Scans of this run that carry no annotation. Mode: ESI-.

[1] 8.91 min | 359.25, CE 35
356.63 100
318.51 98
338.31 88
274.47 46
298.35 32
268.27 20
316.33 12
226.25 11

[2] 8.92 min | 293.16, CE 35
274.38 100
192.50 94
220.45 60
248.59 55
235.28 42
272.44 42
208.29 34
252.45 29
293.41 21
188.41 18

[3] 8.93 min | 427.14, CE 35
406.45 100
366.34 79
340.65 68
300.30 43
338.26 32
386.42 29
322.33 21
342.26 21
148.10 14
302.70 14

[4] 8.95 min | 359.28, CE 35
356.57 100
338.56 59
342.59 21
318.40 20
298.30 17
290.50 15
270.38 14
254.22 14
232.50 12
160.20 9

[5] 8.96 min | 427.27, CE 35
366.37 100
298.55 79
386.38 79
406.45 75
318.38 56
126.72 52
326.42 52
290.52 40
346.29 31
316.32 15

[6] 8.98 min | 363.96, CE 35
343.44 100
323.34 100
303.49 63
150.36 31
118.24 24
190.38 23
275.32 23
162.39 22
345.52 22
259.31 22

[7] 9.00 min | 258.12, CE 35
197.38 100
155.27 89
154.24 62
237.32 38
211.40 33
239.47 32
196.32 30
217.27 24
213.36 14
168.48 10

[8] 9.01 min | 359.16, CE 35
318.45 100
338.39 100
254.41 74
298.30 58
274.53 26
312.64 21
310.48 20
234.37 19
316.36 18
340.46 18

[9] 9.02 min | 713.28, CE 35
712.99 100
548.74 8
549.83 7
533.80 5
492.61 2
491.61 2
385.61 1
640.81 1
514.74 1
384.36 1

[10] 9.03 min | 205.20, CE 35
164.36 100
116.41 51
184.42 48
140.15 39
176.49 38
120.38 37
144.30 14
205.27 12

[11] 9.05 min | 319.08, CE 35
298.32 100
214.39 39
194.40 31
278.44 30
238.29 18
232.45 16
258.44 16
300.22 15
254.19 15
144.21 13

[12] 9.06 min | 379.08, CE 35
318.45 100
338.44 95
358.38 79
298.16 34
314.24 21
332.51 21
310.47 20
330.48 16
302.51 14
292.28 14

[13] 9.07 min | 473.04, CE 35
472.73 100
328.46 9
348.36 7
432.36 6
392.42 6
452.39 6
412.39 5
372.27 4
306.59 3
298.61 3

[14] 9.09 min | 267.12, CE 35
246.30 100
206.38 72
226.48 61
182.29 59
162.41 49
198.30 34
216.56 20
108.37 18
142.48 18
164.47 17

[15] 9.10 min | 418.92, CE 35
378.43 100
314.49 90
398.49 87
318.34 84
358.31 83
338.36 49
199.62 47
254.23 46
298.37 37
294.54 34

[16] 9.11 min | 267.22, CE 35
226.37 100
206.47 73
246.40 67
267.34 44
178.45 36
110.32 33
202.30 31
247.07 29
114.60 22
164.48 20

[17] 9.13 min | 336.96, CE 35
316.45 100
204.43 20
192.41 19
232.22 17
276.48 16
252.46 14
272.41 13
288.44 13
296.39 12
318.45 11

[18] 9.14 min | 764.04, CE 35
763.79 100
407.78 77
743.53 58
404.37 50
563.08 50
508.32 46
462.38 38
467.47 38
304.92 35
302.88 31

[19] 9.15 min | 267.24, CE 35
246.44 100
226.35 81
238.41 73
204.57 52
182.37 51
218.40 50
206.44 40
216.35 35
198.44 34
164.45 32

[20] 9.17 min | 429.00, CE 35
388.40 100
304.37 85
368.41 85
408.47 56
348.43 40
324.56 35
300.46 28
342.27 24
322.34 22
281.64 20

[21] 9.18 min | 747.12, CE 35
436.42 100
448.44 94
726.70 92
706.80 76
426.70 72
482.42 70
582.62 66
308.41 64
340.28 64
502.42 64

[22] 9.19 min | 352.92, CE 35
332.38 100
312.38 80
248.41 43
264.16 21
292.45 20
266.36 17
246.51 17
228.34 16
272.34 15
268.30 14

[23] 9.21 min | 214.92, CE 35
156.41 100
154.32 48
215.32 39
155.37 36
157.53 12
166.46 9
194.15 8

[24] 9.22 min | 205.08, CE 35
164.35 100
116.34 79
120.28 79
184.23 63
144.33 56
184.80 18
160.55 14
140.31 13
104.52 12
165.24 12

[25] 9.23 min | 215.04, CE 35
156.39 100
155.49 39
154.29 21
170.58 19
194.35 17
128.34 9
196.34 8

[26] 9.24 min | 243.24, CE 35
222.28 100
182.27 57
197.18 55
182.97 47
194.04 37
202.37 35
130.16 33
146.49 29
158.24 29
154.14 27

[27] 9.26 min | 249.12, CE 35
228.46 100
164.52 46
204.56 39
208.41 39
249.51 39
136.15 36
208.74 30
188.51 26
116.40 25
176.54 25

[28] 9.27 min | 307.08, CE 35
266.33 100
286.42 56
202.33 53
246.37 42
182.41 28
288.08 27
242.42 23
214.45 23
226.28 22
116.39 20

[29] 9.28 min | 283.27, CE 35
262.26 100
194.18 16
178.23 11
236.19 10
158.07 8
213.94 7
221.91 5

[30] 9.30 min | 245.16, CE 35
204.32 100
180.34 86
224.45 75
178.32 38
200.28 35
216.36 30
184.41 22
196.27 21
176.45 21
172.17 17

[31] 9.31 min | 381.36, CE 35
340.46 100
300.50 43
320.54 36
360.37 35
254.42 27
282.74 27
256.19 23
296.62 21
313.57 18
312.47 17

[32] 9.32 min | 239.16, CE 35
194.51 100
198.35 87
196.32 82
218.49 70
170.29 60
154.38 59
178.47 31
154.91 27
220.51 27
190.34 24

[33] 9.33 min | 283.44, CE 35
282.57 100
283.90 2

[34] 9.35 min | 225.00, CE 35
204.26 100
156.29 37
140.41 36
184.32 29
112.17 25
176.48 24
204.80 22
164.27 21
160.35 14
182.70 14

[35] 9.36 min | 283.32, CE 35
242.28 100
264.88 52
210.12 33
254.17 26
264.17 22

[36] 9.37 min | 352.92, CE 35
332.42 100
248.34 40
312.38 38
204.44 24
233.76 18
304.51 17
306.68 17
182.30 17
228.04 17
226.36 15

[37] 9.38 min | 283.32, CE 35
283.49 100
262.32 45
264.61 35
242.45 31
196.20 8
222.96 5
154.16 5
217.08 4

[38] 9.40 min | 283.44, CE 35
108.15 100

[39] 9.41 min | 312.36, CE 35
188.28 100
212.22 100
292.39 89
266.28 83
180.27 78
252.23 67
263.71 33

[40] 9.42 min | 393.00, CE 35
372.41 100
332.37 93
352.43 80
171.49 37
308.50 29
312.36 28
304.53 26
172.45 25
220.44 22
324.48 20

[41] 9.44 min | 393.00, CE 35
372.38 100
352.44 87
312.50 69
256.50 36
332.38 31
324.69 28
304.45 28
346.31 24
172.41 22
228.37 22

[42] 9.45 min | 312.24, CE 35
271.32 100

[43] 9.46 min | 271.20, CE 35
230.42 100
186.38 82
250.38 68
210.17 67
204.49 53
242.39 50
226.36 40
224.41 38
208.57 37
118.49 33

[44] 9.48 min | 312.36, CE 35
292.46 100
272.42 74
263.72 56
212.08 38

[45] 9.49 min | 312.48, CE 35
312.51 100
292.33 16
196.58 12
188.59 10
294.37 10
208.25 9
228.63 9
276.23 9
272.46 7
138.24 6

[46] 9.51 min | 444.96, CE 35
384.45 100
360.50 92
424.43 85
404.41 83
300.34 62
364.49 54
318.45 47
344.52 45
340.43 40
320.50 37

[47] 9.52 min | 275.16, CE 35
232.21 100
234.23 56
214.22 52
254.39 41
230.37 31
190.55 25
275.30 25
210.39 20
235.05 16
170.25 15

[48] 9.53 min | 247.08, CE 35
200.54 100
226.34 40
206.39 30
176.75 29
198.22 21
178.42 14
186.42 14
202.34 12
198.64 10
182.47 9

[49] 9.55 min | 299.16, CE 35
196.41 100
238.36 85
154.33 27
278.42 12
239.55 10
258.35 9
174.30 6
214.45 5
218.40 5
146.43 5

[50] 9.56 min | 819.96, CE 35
719.98 100
559.71 75
473.65 45
553.68 45
555.61 45
591.00 45
439.33 40
567.61 40
760.67 35
820.02 30

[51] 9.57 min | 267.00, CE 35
246.24 100
206.25 77
182.30 75
226.31 59
198.28 47
218.50 38
216.50 35
178.50 31
248.29 27
163.26 22

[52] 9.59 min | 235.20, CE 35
214.44 100
194.30 46
216.23 33
166.36 26
170.26 21
150.33 19
235.47 14
186.42 13
142.22 11
148.24 11

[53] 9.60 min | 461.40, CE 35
316.30 100
440.45 92
400.45 89
380.39 67
420.37 62
213.45 49
334.44 49
199.45 47
298.08 35
312.42 34

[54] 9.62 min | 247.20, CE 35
200.47 100
206.43 59
226.48 48
247.19 35
199.36 28
178.29 18
200.93 18
198.37 17
202.44 17
118.25 13

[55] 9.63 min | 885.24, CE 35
885.25 100
418.67 29
303.60 27
579.71 22
417.67 15
580.66 14
634.59 13
638.53 13
376.32 12
662.52 10

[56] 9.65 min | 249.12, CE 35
164.25 100
228.32 54
182.31 20
198.56 14
144.06 12
185.64 12
208.20 11

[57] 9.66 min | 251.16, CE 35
210.31 100
230.28 77
206.28 53
222.40 51
146.13 37
178.29 36
202.39 31
182.38 26
179.76 22
190.68 21

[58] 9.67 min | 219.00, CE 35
172.42 100
154.27 13
171.53 8
156.36 7
198.24 6
155.43 5
157.20 4

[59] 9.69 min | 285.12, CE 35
264.49 100
244.35 71
216.31 45
220.44 36
180.26 28
210.69 27
196.29 23
160.49 19
222.40 17
204.23 14

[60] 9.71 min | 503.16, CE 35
442.42 100
422.42 76
318.47 58
338.44 52
418.48 50
462.39 49
482.47 46
378.36 45
398.39 45
402.39 38

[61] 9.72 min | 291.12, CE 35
186.30 100
270.30 58
250.48 51
246.57 35
230.37 34
116.29 30
206.51 19
226.58 17
162.59 17
222.30 17

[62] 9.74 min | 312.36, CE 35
312.38 100
272.34 28
138.36 22
178.45 14
292.31 14
264.21 13
294.42 9
180.58 8
291.48 8
228.36 7

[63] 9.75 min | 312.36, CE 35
312.46 100
292.43 48
272.17 32
138.30 31
188.64 16
206.82 16
248.68 10
140.21 7
275.37 7
139.18 4

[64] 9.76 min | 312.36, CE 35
292.27 100
138.23 86
272.20 77
187.42 59
252.00 35
246.69 27
182.76 25
224.09 22
226.26 20
291.34 16

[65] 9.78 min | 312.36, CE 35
312.45 100
263.53 33
272.40 27
276.14 27
292.14 19
208.39 12
138.24 11
252.52 9
291.24 5
294.68 5

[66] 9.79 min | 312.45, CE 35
292.33 100
180.49 69
228.38 51
276.16 44
296.57 40
206.40 36
263.53 36
271.70 36
249.48 33
248.06 31

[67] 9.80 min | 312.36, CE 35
252.41 100
263.54 75
272.40 75
204.72 68
164.28 52
271.35 52
228.25 50
244.44 50
292.54 38
138.33 35

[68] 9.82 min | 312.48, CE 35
312.46 100
272.37 43
263.58 42
252.38 23
276.33 22
232.46 20
244.33 20
184.22 15
292.29 14
182.73 13

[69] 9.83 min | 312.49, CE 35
312.40 100
188.50 52
252.27 48
135.98 31
263.68 28
272.56 21
178.37 12
204.89 12
244.38 12
265.87 12

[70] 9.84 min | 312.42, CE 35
228.34 100
263.51 72
272.28 52
252.08 48

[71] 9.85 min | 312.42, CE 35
312.51 100
244.32 50
272.34 28
132.36 22
252.60 21
208.60 17
292.30 17
263.22 14
263.74 11
218.05 8

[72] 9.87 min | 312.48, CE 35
292.44 100
208.33 71
263.56 70
272.31 57
252.41 29
230.25 27
294.06 25

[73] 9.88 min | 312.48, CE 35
312.45 100
272.25 11
228.39 9
246.37 8
265.92 8
244.26 7
291.69 5
208.23 5
252.20 5
263.74 4

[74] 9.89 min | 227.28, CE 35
142.31 100
162.37 97
186.28 83
227.39 53
178.25 38
206.12 37
206.49 35
182.31 31
163.10 26
138.45 17

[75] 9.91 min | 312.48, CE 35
312.41 100
272.35 18
292.31 14
244.37 10
188.24 7
294.28 7
228.37 5
208.37 5
252.92 4
186.47 4

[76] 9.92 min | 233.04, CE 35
214.30 100
186.36 44
212.38 40
192.50 22
144.19 19
188.40 18
166.28 14
164.43 12
204.67 12
116.27 12

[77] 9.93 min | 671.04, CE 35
670.66 100
590.57 51
570.49 47
426.46 46
550.48 44
506.46 39
466.42 36
526.45 36
356.44 28
610.57 26

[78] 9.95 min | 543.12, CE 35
442.40 100
338.47 92
378.32 91
374.36 72
522.68 72
418.31 68
298.36 62
462.44 62
358.52 61
422.49 58

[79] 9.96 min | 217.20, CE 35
110.28 100
176.51 91
196.35 65
152.49 52
156.43 35
217.35 30
172.44 27
157.07 23
201.84 23
108.40 21

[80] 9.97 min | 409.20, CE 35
334.61 100
318.25 32
264.72 26

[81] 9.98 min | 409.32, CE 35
334.71 100
388.45 91

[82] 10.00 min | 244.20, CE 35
197.41 100
183.45 66
155.29 51
135.44 47
173.43 47
181.32 40
223.27 36
108.33 34
225.24 32
172.35 30

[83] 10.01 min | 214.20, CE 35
155.44 100
214.38 60
156.38 8
128.64 7

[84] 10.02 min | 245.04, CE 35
180.31 100
224.28 40
198.34 36
204.31 32
194.53 17
178.41 13
184.34 12
196.44 9
181.23 8
216.12 8

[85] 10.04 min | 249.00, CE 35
228.38 100
208.52 40
116.29 35
164.41 32
180.43 32
204.59 31
178.40 22
182.12 18
176.49 17
188.32 15

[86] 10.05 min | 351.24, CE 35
330.43 100
310.38 67
226.26 49
246.38 31
302.32 31
206.24 20
178.35 19
266.32 19
290.29 18
198.37 17

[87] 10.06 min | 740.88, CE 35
740.82 100
556.51 50
720.59 48
436.54 47
536.49 41
516.47 40
496.43 37
680.61 37
306.48 35
440.37 30

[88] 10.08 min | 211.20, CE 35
136.22 100
190.35 74
170.48 61
146.08 43
155.28 23
166.29 20
166.78 17
138.21 16
182.25 15
126.11 14

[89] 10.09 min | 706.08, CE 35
705.72 100
445.36 65
585.55 51
328.23 46
309.28 34
685.84 28
501.48 26
368.29 25
311.82 24
357.65 24

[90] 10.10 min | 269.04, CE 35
248.38 100
228.50 67
188.15 26
164.43 19
180.99 19
220.59 17
204.20 12
182.62 10
222.45 10
172.55 10

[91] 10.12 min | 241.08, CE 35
154.27 100
132.22 98
196.53 97
220.32 74
158.32 56
116.35 51
200.54 48
192.26 32
180.67 31
182.76 21

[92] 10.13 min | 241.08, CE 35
220.45 100
196.54 53
154.95 34
132.46 34
116.42 32
182.40 32
192.36 30
156.30 30
200.32 30
172.36 27

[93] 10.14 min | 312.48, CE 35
312.41 100
292.32 20
272.18 13
138.26 12
294.39 11
266.45 7
188.39 7
229.90 7
228.47 6
244.30 5

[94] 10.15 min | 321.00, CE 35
300.37 100
232.33 51
260.38 33
280.43 30
214.19 27
216.45 26
196.20 22
170.23 21
236.14 15
147.31 14

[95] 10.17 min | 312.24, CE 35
138.28 100
265.48 57
293.09 54
271.16 40
291.33 29
139.08 25
243.29 25
162.08 19
208.98 19
223.28 15

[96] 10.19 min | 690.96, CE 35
312.69 100
690.68 43
311.61 34
466.45 23
486.49 20
506.47 20
426.43 16
630.61 16
650.62 15
526.46 15

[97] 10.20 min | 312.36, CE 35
138.65 100
291.12 95
292.08 63

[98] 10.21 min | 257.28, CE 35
196.37 100
154.31 81
236.44 41
238.60 20
152.40 16
216.38 13
182.49 11
196.81 9
136.41 6
192.22 6

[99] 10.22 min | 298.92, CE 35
196.44 100
238.42 89
154.37 38
278.33 23
258.39 15
252.60 12
146.17 11
197.27 9
230.48 8
166.47 8

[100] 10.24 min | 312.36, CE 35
263.59 100
228.12 83
292.69 76
266.04 62
178.11 55
276.26 55

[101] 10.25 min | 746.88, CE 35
746.68 100
606.61 64
522.48 62
542.65 59
356.76 49
340.47 46
566.56 45
706.58 43
686.61 42
562.55 41

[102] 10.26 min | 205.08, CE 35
164.40 100
184.34 98
116.28 65
144.36 64
120.35 45
140.06 45
176.91 43
114.06 24
104.40 21
118.43 21

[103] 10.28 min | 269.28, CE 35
248.36 100
164.31 79
228.45 79
188.30 37
184.46 31
182.26 28
180.50 27
220.34 25
116.42 22
204.50 21

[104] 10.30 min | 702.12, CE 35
477.36 100
312.63 77
342.40 72
641.64 67
356.51 66
313.72 61
322.34 56
661.67 54
521.56 52
561.41 48

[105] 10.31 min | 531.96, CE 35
531.64 100
254.32 44
511.46 38
471.57 31
491.41 26
298.37 20
451.48 19
431.43 17
347.57 17
367.51 16

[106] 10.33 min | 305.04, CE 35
244.31 100
284.41 89
220.32 79
264.33 66
178.54 55
198.47 52
216.43 47
180.29 37
154.32 35
200.39 30

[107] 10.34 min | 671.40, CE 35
446.48 100
671.45 72
506.44 64
550.60 64
378.60 62
404.22 62
332.49 56
366.50 56
425.37 44
630.62 44

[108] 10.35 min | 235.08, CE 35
214.44 100
194.33 98
166.22 38
190.36 35
192.26 33
170.37 24
206.45 24
196.40 21
126.35 14
220.01 12

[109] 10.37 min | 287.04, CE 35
132.36 100
266.28 72
246.53 67
182.38 53
232.43 49
202.40 47
116.28 42
112.20 32
152.51 15
232.02 14

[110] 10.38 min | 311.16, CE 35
292.26 100
274.12 69
270.52 56
250.32 55
290.34 46
226.04 44
186.26 43
206.51 32
242.38 29
190.44 28

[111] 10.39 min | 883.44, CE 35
883.33 100
416.61 66
578.81 42
302.61 22
596.77 10
434.57 5
438.38 4
280.61 4

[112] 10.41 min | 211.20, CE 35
190.38 100
136.38 60
170.35 58
182.28 47
166.34 41
146.52 32
104.27 25
142.33 20
155.21 12
150.39 11

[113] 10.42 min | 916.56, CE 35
388.62 100
389.58 51
607.96 40
698.15 32
916.23 32
347.45 23
478.69 21
479.78 19
606.88 19
346.69 17

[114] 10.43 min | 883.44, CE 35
883.36 100
416.63 86
302.69 57
578.88 33
596.83 11
438.58 8
314.41 5
600.77 5
303.61 4
417.96 4

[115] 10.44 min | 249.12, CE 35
180.38 100
228.34 98
220.56 80
188.30 43
185.25 27
164.05 25
124.28 23
144.29 20
176.76 15
140.31 12

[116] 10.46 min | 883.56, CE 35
883.29 100
416.67 47
302.66 39
578.89 35
596.86 8
314.43 7
417.95 5
600.78 4
280.42 4
438.64 3

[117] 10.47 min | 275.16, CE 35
254.26 100
214.23 32
232.33 29
246.38 26
142.30 25
170.39 25
210.47 23
190.41 18
256.76 16
226.41 16

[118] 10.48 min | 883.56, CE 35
883.31 100
416.70 81
302.64 47
578.79 32
596.84 9
314.51 7
438.62 6
600.92 5

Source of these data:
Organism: Mus musculus
Mass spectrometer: ABI Sciex 5500 QTrap
Preparation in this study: Lens homogenized in PBS, chloroform/methanol extraction with NaCl phase separation, dried organic phase reconstituted in chloroform/methanol; reversed-phase C18 LC, negative mode on ABI Sciex 5500 QTrap (EMS with IDA, precursor scans).
Material: embryonic eye lens
Method: EMS with IDA, negative mode, C18
Time: embryonic day 18.5
Genotype: Gpx4 knockout
Sample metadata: sample source: Eye lens tissue
Data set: Deficiency in glutathione peroxidase 4 (GPX4) results in abnormal lens development and newborn cataract
Repository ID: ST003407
